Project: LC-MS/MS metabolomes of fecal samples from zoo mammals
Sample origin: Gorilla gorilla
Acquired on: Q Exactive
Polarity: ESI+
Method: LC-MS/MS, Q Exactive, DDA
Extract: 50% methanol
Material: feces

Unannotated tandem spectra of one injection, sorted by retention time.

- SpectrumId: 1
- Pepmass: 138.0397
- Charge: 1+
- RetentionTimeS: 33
m/z	相対強度 %
56.9651	44
60.9580	2
84.9597	100
97.9915	4
100.0243	3
102.9703	13
103.0241	5
115.0239	20
133.0346	52
//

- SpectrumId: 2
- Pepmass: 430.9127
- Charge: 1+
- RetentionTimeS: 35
m/z	相対強度 %
80.9478	43
82.9450	12
90.9766	87
96.9218	4
98.9190	72
100.9170	12
112.8956	24
114.8930	11
158.9641	100
180.9039	4
186.9112	11
196.8778	9
198.8622	3
226.9510	29
234.8943	3
244.8708	23
246.8677	16
351.3946	2
//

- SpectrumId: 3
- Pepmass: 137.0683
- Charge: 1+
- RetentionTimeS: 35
m/z	相対強度 %
62.9819	45
72.0893	3
88.9973	12
91.8736	3
96.9217	11
104.9923	100
117.9903	4
119.0079	7
119.9876	4
137.0684	40
//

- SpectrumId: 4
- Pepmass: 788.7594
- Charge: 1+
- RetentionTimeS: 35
m/z	相対強度 %
80.9478	41
90.9767	17
96.9218	100
98.9189	42
112.8957	95
114.8930	51
196.8651	11
206.8939	26
216.9225	60
222.8679	22
224.8649	27
232.8966	28
234.8932	11
254.8239	11
264.8526	13
272.7942	24
274.7921	16
282.8238	11
//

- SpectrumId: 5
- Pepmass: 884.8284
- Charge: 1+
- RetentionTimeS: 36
m/z	相対強度 %
80.9478	13
96.9217	72
98.9189	26
112.8957	100
114.8932	47
116.8911	8
198.8619	2
206.8934	7
212.8379	3
214.8364	4
222.8680	6
224.8652	3
254.8236	9
256.8197	7
270.7976	17
272.7941	15
274.7904	5
388.7126	3
//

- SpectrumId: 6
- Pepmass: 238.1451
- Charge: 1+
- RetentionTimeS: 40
m/z	相対強度 %
72.9373	4
90.9476	8
107.9504	9
125.9610	7
131.9505	6
133.9666	6
135.9452	3
145.9660	10
149.9609	15
151.9767	15
163.9767	19
164.9846	14
165.9924	5
177.9922	100
179.9717	5
180.9039	4
189.9919	5
208.0025	5
//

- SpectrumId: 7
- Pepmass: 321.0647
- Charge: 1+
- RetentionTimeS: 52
m/z	相対強度 %
149.0121	7
154.9817	5
199.0078	15
211.0080	17
223.0124	4
228.0215	5
228.9767	46
229.0182	100
241.0220	5
246.9793	41
//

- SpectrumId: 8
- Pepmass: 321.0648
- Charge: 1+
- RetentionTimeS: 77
m/z	相対強度 %
149.0125	5
154.9817	2
164.9847	7
173.1289	2
180.9972	2
199.0081	15
211.0078	16
228.0215	5
228.9761	28
229.0184	100
246.9787	42
247.0284	2
//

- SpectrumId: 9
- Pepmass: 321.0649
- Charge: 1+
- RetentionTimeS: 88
m/z	相対強度 %
149.0122	5
154.9814	7
159.1132	8
164.9841	6
173.1287	3
180.9971	2
184.0282	3
191.0225	6
199.0077	14
202.0384	3
209.0597	3
211.0076	14
221.0100	13
228.0214	2
228.9680	14
229.0184	100
246.9784	27
269.9943	2
//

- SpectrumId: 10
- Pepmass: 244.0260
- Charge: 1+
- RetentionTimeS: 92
m/z	相対強度 %
116.9633	3
128.9636	2
134.9737	2
146.9737	3
164.9845	16
202.9998	15
221.0105	100
244.0263	3
//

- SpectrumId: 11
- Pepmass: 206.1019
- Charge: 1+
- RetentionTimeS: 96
m/z	相対強度 %
123.0232	26
133.0075	11
135.0232	100
145.0648	8
147.0232	5
153.0336	24
159.0499	3
161.0388	11
162.0912	96
164.1073	6
173.0389	52
191.0494	11
191.0687	3
//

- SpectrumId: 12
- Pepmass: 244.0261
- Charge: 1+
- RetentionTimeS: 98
m/z	相対強度 %
116.0706	3
143.0576	6
146.9738	3
158.9804	4
164.9843	18
191.0001	6
198.1120	3
203.0000	15
203.0887	2
221.0105	100
244.0265	3
//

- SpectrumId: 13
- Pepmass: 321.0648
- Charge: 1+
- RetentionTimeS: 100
m/z	相対強度 %
149.0125	4
154.9818	4
199.0082	15
211.0082	19
228.0231	4
228.9679	27
229.0185	100
246.9791	37
//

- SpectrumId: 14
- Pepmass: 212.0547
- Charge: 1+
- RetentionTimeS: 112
m/z	相対強度 %
111.0470	2
111.9844	2
146.9738	32
147.9453	2
147.9770	2
156.0657	3
164.9845	9
169.9899	28
170.9925	5
184.0604	84
188.0007	3
212.0552	100
//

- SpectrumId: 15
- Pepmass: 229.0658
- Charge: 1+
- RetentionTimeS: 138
m/z	相対強度 %
113.9637	16
116.9636	6
131.9743	8
135.0233	9
142.9819	7
153.0338	6
154.9817	33
155.0294	17
164.9845	70
172.9924	14
173.0388	14
180.9971	12
188.0002	24
199.0079	56
205.9873	10
209.0598	100
210.1125	5
211.0079	18
//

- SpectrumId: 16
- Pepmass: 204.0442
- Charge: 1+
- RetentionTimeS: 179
m/z	相対強度 %
81.0003	2
97.0076	2
121.9578	10
133.0077	3
139.9818	2
145.0075	34
151.0183	8
162.0307	2
163.0179	100
181.0287	48
186.0339	2
//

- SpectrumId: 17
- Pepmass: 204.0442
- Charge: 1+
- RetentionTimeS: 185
m/z	相対強度 %
81.0004	3
97.0074	2
121.9579	11
125.0026	2
133.0076	5
139.9819	4
145.0075	34
151.0180	8
162.0306	2
163.0179	100
181.0286	44
186.0336	2
//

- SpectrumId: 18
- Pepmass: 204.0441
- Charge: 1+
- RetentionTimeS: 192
m/z	相対強度 %
97.0074	2
121.9578	11
125.0023	2
133.0074	5
136.0617	5
139.9819	5
145.0075	34
151.0182	9
162.0309	2
163.0178	100
181.0285	45
204.0443	2
//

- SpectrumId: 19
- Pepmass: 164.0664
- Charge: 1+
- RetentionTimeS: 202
m/z	相対強度 %
82.0137	20
100.0243	100
105.0332	8
115.0866	19
118.0348	32
121.9578	14
123.0401	11
123.9548	9
131.0015	4
132.0499	2
136.0755	5
139.9814	2
141.0509	4
145.0074	3
149.0121	9
164.0695	4
//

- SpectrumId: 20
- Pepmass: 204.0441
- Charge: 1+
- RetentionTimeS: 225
m/z	相対強度 %
97.0076	3
121.9577	19
130.0651	6
133.0077	5
139.9690	3
139.9819	3
145.0075	32
148.0756	40
151.0180	9
158.0600	16
162.0305	3
163.0178	100
176.0703	6
181.0286	44
186.0338	3
204.0443	2
//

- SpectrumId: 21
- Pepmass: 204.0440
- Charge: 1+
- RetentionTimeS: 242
m/z	相対強度 %
121.9578	20
133.0074	5
139.9688	2
139.9819	4
145.0075	31
151.0182	9
162.0309	4
163.0178	100
163.0870	2
181.0286	43
186.0336	3
//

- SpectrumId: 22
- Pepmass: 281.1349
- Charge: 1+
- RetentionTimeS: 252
m/z	相対強度 %
84.9596	16
199.0388	40
217.0496	100
235.0598	10
240.0652	8
281.1355	88
//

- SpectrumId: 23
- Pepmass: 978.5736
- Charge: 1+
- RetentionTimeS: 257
m/z	相対強度 %
227.1430	8
307.1691	8
325.1796	16
339.1956	4
343.1895	8
349.1793	6
363.2313	2
367.1895	10
367.2280	3
381.2419	4
385.1951	9
385.2446	6
391.2260	8
399.2534	4
409.2366	21
427.2477	25
445.2579	100
463.2671	7
//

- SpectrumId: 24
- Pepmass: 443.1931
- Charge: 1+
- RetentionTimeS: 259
m/z	相対強度 %
241.0744	14
259.0851	100
277.0956	73
282.1014	7
300.1114	3
443.1951	11
//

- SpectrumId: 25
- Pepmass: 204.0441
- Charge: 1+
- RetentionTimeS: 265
m/z	相対強度 %
121.9579	23
133.0074	3
139.9687	5
139.9816	3
145.0075	34
151.0182	9
162.0307	4
163.0178	100
176.1065	2
181.0286	44
186.0342	4
192.1159	2
204.0449	3
//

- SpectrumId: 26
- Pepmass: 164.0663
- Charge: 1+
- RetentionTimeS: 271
m/z	相対強度 %
82.0137	20
100.0243	100
105.0334	7
115.0866	22
118.0348	32
121.9578	8
123.0402	13
123.9547	7
131.0014	4
132.0495	3
136.0756	4
141.0508	5
149.0121	11
//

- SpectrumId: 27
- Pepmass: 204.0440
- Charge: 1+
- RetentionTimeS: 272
m/z	相対強度 %
81.0003	2
97.0078	3
121.9578	24
133.0076	4
139.9696	3
139.9815	4
145.0075	35
151.0181	9
162.0301	5
163.0177	100
181.0285	47
186.0333	3
192.1159	3
204.0457	3
//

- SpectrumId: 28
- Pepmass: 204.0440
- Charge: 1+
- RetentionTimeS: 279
m/z	相対強度 %
97.0074	2
121.9578	29
125.0022	2
133.0077	5
139.9685	4
139.9819	3
145.0075	33
151.0180	10
162.0304	5
163.0177	100
181.0286	46
186.0340	2
192.1157	4
204.0443	2
//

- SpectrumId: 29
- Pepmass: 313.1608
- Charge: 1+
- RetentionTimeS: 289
m/z	相対強度 %
67.0545	1
81.0337	1
81.0696	1
84.0761	1
84.9596	4
93.9973	1
95.0859	1
121.1008	1
122.8479	1
141.9774	1
143.0833	1
199.0390	10
217.0494	28
235.0595	4
240.0655	1
246.9255	1
257.2783	1
313.1616	100
//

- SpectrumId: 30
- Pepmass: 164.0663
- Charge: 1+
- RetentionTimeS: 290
m/z	相対強度 %
82.0137	20
100.0242	100
105.0333	6
115.0866	22
118.0348	32
121.9578	7
123.0401	14
123.9548	6
131.0016	4
132.0493	3
141.0508	6
149.0121	11
//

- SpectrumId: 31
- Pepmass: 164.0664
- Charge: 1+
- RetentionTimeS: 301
m/z	相対強度 %
82.0138	21
100.0243	100
105.0334	7
115.0866	25
118.0348	30
121.9578	7
123.0401	14
123.9550	4
131.0014	4
132.0495	3
141.0508	6
149.0121	14
//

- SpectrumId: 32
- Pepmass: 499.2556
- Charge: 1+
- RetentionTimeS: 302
m/z	相対強度 %
269.1057	14
287.1162	94
305.1268	100
310.1320	8
323.1356	2
328.1432	6
499.2573	11
//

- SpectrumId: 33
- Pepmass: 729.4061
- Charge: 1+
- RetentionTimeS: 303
m/z	相対強度 %
269.1060	5
287.1163	59
305.1267	83
310.1317	5
328.1422	4
499.2571	100
//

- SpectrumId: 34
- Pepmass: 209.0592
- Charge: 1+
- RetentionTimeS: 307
m/z	相対強度 %
84.9596	96
102.9702	15
117.9594	4
123.0232	17
125.9539	6
125.9862	32
126.9720	3
133.0074	7
135.0231	73
143.9967	29
147.0232	3
149.0389	3
153.0337	26
158.0392	3
161.0387	9
173.0388	39
191.0489	9
209.0598	100
//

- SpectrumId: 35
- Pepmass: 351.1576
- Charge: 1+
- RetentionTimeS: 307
m/z	相対強度 %
101.0598	6
269.1057	12
287.1161	78
305.1268	100
310.1323	6
328.1425	5
//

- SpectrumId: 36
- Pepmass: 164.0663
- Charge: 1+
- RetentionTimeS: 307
m/z	相対強度 %
82.0137	21
100.0243	100
105.0335	7
115.0866	18
118.0348	34
121.9578	7
123.0402	15
123.9547	6
131.0015	4
132.0494	3
141.0508	5
149.0121	8
//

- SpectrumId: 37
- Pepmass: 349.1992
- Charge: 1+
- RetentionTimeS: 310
m/z	相対強度 %
115.0867	5
123.0796	4
153.0905	4
161.1333	4
228.2723	4
239.1795	7
257.1900	62
285.1849	30
303.1949	100
304.1327	4
318.1292	4
327.7921	4
349.1978	53
//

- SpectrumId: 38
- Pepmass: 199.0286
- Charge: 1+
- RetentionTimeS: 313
m/z	相対強度 %
74.0964	14
97.0076	9
100.0756	4
106.9919	49
115.9641	33
125.0025	100
126.9551	3
128.9507	8
130.0079	4
133.9751	8
135.9452	3
146.9615	3
148.0187	8
158.0028	81
158.1538	4
158.9615	3
163.1483	3
176.0134	32
//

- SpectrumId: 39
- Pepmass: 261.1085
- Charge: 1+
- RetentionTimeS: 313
m/z	相対強度 %
81.0698	7
99.0808	5
116.0706	11
123.8361	6
131.0016	6
133.1006	7
149.0122	18
154.9417	6
159.1169	9
168.9757	7
172.9525	19
173.0240	6
177.0069	6
186.9852	11
190.9644	5
199.1660	5
223.0486	9
261.1091	100
//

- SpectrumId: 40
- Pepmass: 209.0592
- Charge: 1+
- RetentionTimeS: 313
m/z	相対強度 %
84.9596	98
85.9630	3
102.9702	13
117.9593	4
120.9808	4
123.0231	17
125.9534	5
125.9862	33
133.0074	6
135.0231	70
143.9967	28
147.0236	4
153.0337	25
158.0390	3
161.0388	8
173.0389	40
191.0491	7
209.0598	100
//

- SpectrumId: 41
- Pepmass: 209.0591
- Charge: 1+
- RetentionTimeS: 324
m/z	相対強度 %
84.9597	100
102.9702	15
117.9595	5
120.9808	4
123.0231	15
125.9533	4
125.9861	31
133.0074	8
135.0231	60
143.9967	31
147.0231	3
153.0338	22
161.0388	7
162.0073	3
167.0122	3
173.0388	33
191.0491	9
209.0598	87
//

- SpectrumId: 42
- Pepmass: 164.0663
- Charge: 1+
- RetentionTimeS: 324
m/z	相対強度 %
56.9650	2
82.0137	19
100.0242	100
105.0334	6
115.0865	32
118.0348	38
121.9578	6
123.0401	16
123.9547	5
131.0014	6
132.0494	4
141.0507	7
149.0121	16
//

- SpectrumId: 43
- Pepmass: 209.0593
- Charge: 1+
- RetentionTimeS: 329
m/z	相対強度 %
84.9597	100
102.9702	15
117.9595	7
120.9807	3
123.0233	13
125.9536	5
125.9862	31
133.0075	5
135.0232	47
135.0803	3
143.9968	28
153.0339	19
161.0388	7
162.0076	3
167.0122	3
173.0388	26
191.0495	5
209.0599	69
//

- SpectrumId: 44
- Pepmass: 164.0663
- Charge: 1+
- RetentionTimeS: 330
m/z	相対強度 %
56.9651	2
82.0137	19
100.0243	100
105.0335	6
115.0866	32
118.0349	38
121.9578	7
123.0402	16
123.9548	5
131.0015	5
132.0492	5
141.0506	7
149.0121	14
//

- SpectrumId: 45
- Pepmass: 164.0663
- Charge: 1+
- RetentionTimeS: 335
m/z	相対強度 %
82.0137	18
100.0243	100
105.0335	5
115.0866	31
118.0349	37
121.9579	6
123.0403	16
123.9549	4
131.0015	6
132.0493	4
141.0508	6
149.0122	17
//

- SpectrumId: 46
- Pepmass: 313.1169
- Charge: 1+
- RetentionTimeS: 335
m/z	相対強度 %
84.9597	16
95.0852	2
102.9705	2
189.0551	3
199.0388	39
217.0494	100
235.0595	11
240.0665	14
272.2586	16
//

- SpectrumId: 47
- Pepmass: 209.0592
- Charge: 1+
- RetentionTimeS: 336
m/z	相対強度 %
84.9597	100
85.9630	3
102.9702	15
117.9594	8
120.9810	4
123.0232	12
125.9538	6
125.9862	32
133.0075	6
135.0232	45
143.9968	30
153.0338	17
161.0387	6
162.0076	3
167.0126	3
173.0389	27
191.0496	6
209.0598	62
//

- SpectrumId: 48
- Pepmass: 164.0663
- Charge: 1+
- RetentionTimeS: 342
m/z	相対強度 %
82.0137	19
100.0243	100
105.0334	6
115.0866	27
118.0348	35
121.9577	6
123.0402	16
123.9548	4
131.0015	5
132.0493	4
141.0507	7
149.0121	12
//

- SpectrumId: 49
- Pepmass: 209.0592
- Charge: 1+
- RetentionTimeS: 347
m/z	相対強度 %
84.9597	100
102.9702	16
117.9594	9
120.9804	3
123.0232	9
125.9536	6
125.9862	35
126.9721	3
126.9894	2
133.0074	3
135.0232	35
143.9967	28
153.0337	12
161.0387	4
167.0124	3
173.0389	19
191.0491	4
209.0598	46
//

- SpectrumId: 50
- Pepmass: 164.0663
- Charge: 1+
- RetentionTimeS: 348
m/z	相対強度 %
82.0137	20
100.0242	100
105.0335	5
115.0865	17
118.0348	31
121.9577	6
123.0401	16
123.9547	4
131.0013	3
132.0492	3
141.0507	6
149.0121	9
//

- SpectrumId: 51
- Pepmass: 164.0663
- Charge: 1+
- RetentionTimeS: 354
m/z	相対強度 %
82.0137	20
100.0242	100
105.0335	5
115.0865	20
118.0348	33
121.9578	6
123.0401	15
123.9545	3
131.0016	4
132.0494	4
141.0508	7
149.0121	10
//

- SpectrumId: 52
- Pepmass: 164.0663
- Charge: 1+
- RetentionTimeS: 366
m/z	相対強度 %
82.0137	19
100.0243	100
105.0334	6
115.0866	29
118.0349	31
121.9578	5
123.0402	14
123.9549	3
131.0016	5
132.0493	4
141.0509	6
149.0122	14
//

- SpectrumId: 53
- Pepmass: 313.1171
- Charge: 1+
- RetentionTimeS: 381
m/z	相対強度 %
81.0699	2
84.9596	16
95.0855	2
102.9707	2
199.0387	43
217.0494	100
235.0608	11
240.0643	8
//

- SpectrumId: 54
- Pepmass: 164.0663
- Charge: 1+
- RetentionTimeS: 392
m/z	相対強度 %
82.0137	19
100.0243	100
105.0334	6
115.0866	20
118.0348	32
121.9578	4
123.0402	17
123.9546	3
131.0016	4
132.0496	3
141.0507	6
149.0121	10
//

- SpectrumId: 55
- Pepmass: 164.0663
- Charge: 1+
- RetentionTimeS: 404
m/z	相対強度 %
82.0138	21
100.0243	100
105.0334	7
115.0866	29
118.0349	32
121.9578	4
123.0402	18
123.9547	3
131.0014	5
132.0494	4
141.0508	7
149.0121	15
//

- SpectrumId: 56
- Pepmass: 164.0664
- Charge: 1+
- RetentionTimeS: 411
m/z	相対強度 %
82.0138	20
100.0243	100
105.0335	6
115.0866	26
118.0348	33
121.9578	3
123.0402	18
123.9549	2
131.0016	5
132.0494	3
141.0506	7
149.0120	13
//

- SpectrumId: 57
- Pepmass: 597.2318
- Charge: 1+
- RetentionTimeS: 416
m/z	相対強度 %
54.9400	3
67.0760	3
84.9956	3
112.0340	4
192.7951	4
281.0205	4
311.1279	4
313.0968	4
334.3824	4
388.1205	4
419.0356	4
507.2360	4
525.2477	22
553.2435	62
569.2369	53
579.2218	6
597.2342	100
//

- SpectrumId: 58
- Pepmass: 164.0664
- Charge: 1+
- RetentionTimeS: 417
m/z	相対強度 %
82.0137	20
100.0243	100
105.0334	7
115.0866	16
118.0348	33
121.9580	4
123.0403	16
123.9548	3
131.0016	3
132.0491	2
141.0508	7
149.0121	8
//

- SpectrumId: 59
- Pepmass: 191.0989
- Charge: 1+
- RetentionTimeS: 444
m/z	相対強度 %
105.9630	100
126.9717	4
128.0194	18
135.1173	3
140.9512	12
146.0297	3
146.9739	3
149.0238	7
149.9308	5
149.9528	42
150.0261	4
167.9635	23
180.9520	3
//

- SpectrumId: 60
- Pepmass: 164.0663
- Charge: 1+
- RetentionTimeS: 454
m/z	相対強度 %
82.0137	19
100.0243	100
105.0337	10
115.0865	18
118.0348	41
122.0714	3
123.0401	18
131.0017	4
141.0506	10
149.0121	9
//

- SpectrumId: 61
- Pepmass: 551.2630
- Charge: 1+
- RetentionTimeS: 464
m/z	相対強度 %
80.9474	1
102.1093	1
109.0616	1
142.0694	1
166.8134	1
201.7875	1
340.7562	1
393.2376	19
394.2398	2
419.3137	2
479.2817	8
522.2256	28
522.2966	2
523.2755	5
551.2662	100
//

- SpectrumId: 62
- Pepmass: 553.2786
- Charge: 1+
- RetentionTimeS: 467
m/z	相対強度 %
66.0082	5
213.8642	5
406.1792	7
553.2826	100
//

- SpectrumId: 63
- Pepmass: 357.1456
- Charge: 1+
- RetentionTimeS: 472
m/z	相対強度 %
113.0709	100
244.8910	36
251.8654	42
292.9150	36
357.1448	93
//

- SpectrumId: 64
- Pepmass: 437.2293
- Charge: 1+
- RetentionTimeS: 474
m/z	相対強度 %
173.0110	8
185.0107	13
189.0055	27
203.0212	19
215.0574	93
243.0523	10
257.0680	11
271.0835	100
284.0915	17
285.0992	9
289.0941	36
297.0994	13
299.1153	25
312.1096	11
355.1793	18
372.1911	11
373.1879	73
396.2044	9
//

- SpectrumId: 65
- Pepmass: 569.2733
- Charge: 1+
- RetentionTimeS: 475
m/z	相対強度 %
225.8290	6
343.2209	10
388.1991	11
405.9578	5
426.7587	7
429.2982	7
509.2557	6
523.2650	6
551.2652	100
569.2766	11
//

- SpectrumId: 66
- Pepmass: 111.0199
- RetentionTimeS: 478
m/z	相対強度 %
70.0652	27
87.0040	100
88.0044	18
96.0091	13
97.0095	21
//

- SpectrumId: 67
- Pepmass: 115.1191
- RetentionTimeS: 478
m/z	相対強度 %
56.0498	11
58.0654	100
87.0916	65
//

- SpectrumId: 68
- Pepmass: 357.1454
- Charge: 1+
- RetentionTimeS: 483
m/z	相対強度 %
80.9479	25
90.9765	15
95.8822	15
97.9506	18
113.0707	83
118.1588	16
173.0980	15
176.9045	15
255.8361	17
262.8303	16
292.9130	17
304.9553	33
309.9000	27
315.2287	100
316.2317	19
333.3005	20
//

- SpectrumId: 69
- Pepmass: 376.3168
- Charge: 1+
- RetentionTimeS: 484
m/z	相対強度 %
56.9563	3
56.9681	3
80.9480	7
90.9764	16
109.0797	4
135.1417	4
165.0816	5
184.8880	5
262.3274	4
266.9090	16
278.2678	5
291.8093	4
376.3182	100
//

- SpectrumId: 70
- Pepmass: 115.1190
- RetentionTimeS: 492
m/z	相対強度 %
56.0498	13
58.0654	100
87.0916	65
//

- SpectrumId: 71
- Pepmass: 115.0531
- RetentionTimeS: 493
m/z	相対強度 %
56.0498	14
58.0654	100
87.0916	67
//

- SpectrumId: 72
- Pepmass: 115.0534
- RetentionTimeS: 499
m/z	相対強度 %
56.0498	13
58.0654	100
87.0916	64
//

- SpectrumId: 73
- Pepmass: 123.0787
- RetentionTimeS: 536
m/z	相対強度 %
54.0343	4
81.0447	9
82.0525	100
83.0604	3
95.0604	4
123.0789	7
//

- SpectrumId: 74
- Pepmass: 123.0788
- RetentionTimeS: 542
m/z	相対強度 %
54.0342	3
81.0447	8
82.0525	100
95.0605	3
123.0789	6
//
